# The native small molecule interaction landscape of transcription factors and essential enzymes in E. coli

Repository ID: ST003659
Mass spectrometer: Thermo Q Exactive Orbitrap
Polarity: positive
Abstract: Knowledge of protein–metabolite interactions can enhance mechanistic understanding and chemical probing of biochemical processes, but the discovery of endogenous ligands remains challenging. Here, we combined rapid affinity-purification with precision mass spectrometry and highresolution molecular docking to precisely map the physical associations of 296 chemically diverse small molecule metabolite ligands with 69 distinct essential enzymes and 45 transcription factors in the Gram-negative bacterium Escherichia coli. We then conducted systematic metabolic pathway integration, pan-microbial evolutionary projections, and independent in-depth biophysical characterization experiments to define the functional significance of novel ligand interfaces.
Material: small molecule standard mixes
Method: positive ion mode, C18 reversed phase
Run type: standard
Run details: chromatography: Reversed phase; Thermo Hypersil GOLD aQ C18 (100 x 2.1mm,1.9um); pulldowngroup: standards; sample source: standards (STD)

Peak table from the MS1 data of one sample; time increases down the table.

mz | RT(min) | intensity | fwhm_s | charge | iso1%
222.019 | 2.16 | 2.2e4 | 8 | - | -
424.889 | 2.16 | 2.2e4 | 7 | - | -
191.022 | 2.16 | 2.2e4 | 4 | - | -
441.929 | 2.16 | 2.1e4 | 7 | - | -
374.950 | 2.16 | 2.1e4 | 4 | - | -
348.941 | 2.16 | 2.1e4 | 7 | - | -
240.964 | 2.16 | 2.0e4 | 7 | - | -
268.996 | 2.16 | 1.7e4 | 4 | - | -
274.014 | 2.18 | 2.6e5 | 6 | - | -
203.023 | 2.18 | 2.2e5 | 6 | - | -
218.995 | 2.18 | 2.0e5 | 6 | - | -
259.998 | 2.18 | 1.8e5 | 6 | - | -
200.985 | 2.18 | 1.7e5 | 6 | - | -
244.995 | 2.18 | 1.3e5 | 6 | - | -
207.045 | 2.18 | 1.1e5 | 6 | - | -
169.047 | 2.18 | 1.0e5 | 8 | - | -
236.961 | 2.18 | 1.0e5 | 6 | - | -
268.975 | 2.18 | 8.6e4 | 6 | - | -
245.993 | 2.18 | 7.7e4 | 6 | - | -
246.019 | 2.18 | 6.9e4 | 6 | - | -
310.986 | 2.18 | 6.8e4 | 8 | - | -
172.990 | 2.18 | 5.6e4 | 7 | - | -
281.027 | 2.18 | 5.6e4 | 6 | - | -
205.016 | 2.18 | 5.1e4 | 7 | - | -
217.001 | 2.18 | 4.4e4 | 4 | - | -
232.003 | 2.18 | 4.1e4 | 4 | - | -
390.942 | 2.18 | 4.0e4 | 6 | - | -
235.076 | 2.18 | 4.0e4 | 4 | - | -
265.001 | 2.18 | 3.9e4 | 8 | - | -
263.993 | 2.18 | 3.6e4 | 4 | - | -
254.972 | 2.18 | 3.4e4 | 6 | - | -
357.013 | 2.18 | 3.3e4 | 6 | - | -
354.897 | 2.18 | 3.2e4 | 6 | - | -
231.016 | 2.18 | 3.0e4 | 4 | - | -
233.982 | 2.18 | 2.8e4 | 6 | - | -
177.018 | 2.18 | 2.7e4 | 9 | - | -
278.009 | 2.18 | 2.7e4 | 7 | - | -
232.014 | 2.18 | 2.5e4 | 4 | - | -
253.050 | 2.18 | 2.5e4 | 4 | - | -
275.014 | 2.18 | 2.1e4 | 4 | - | -
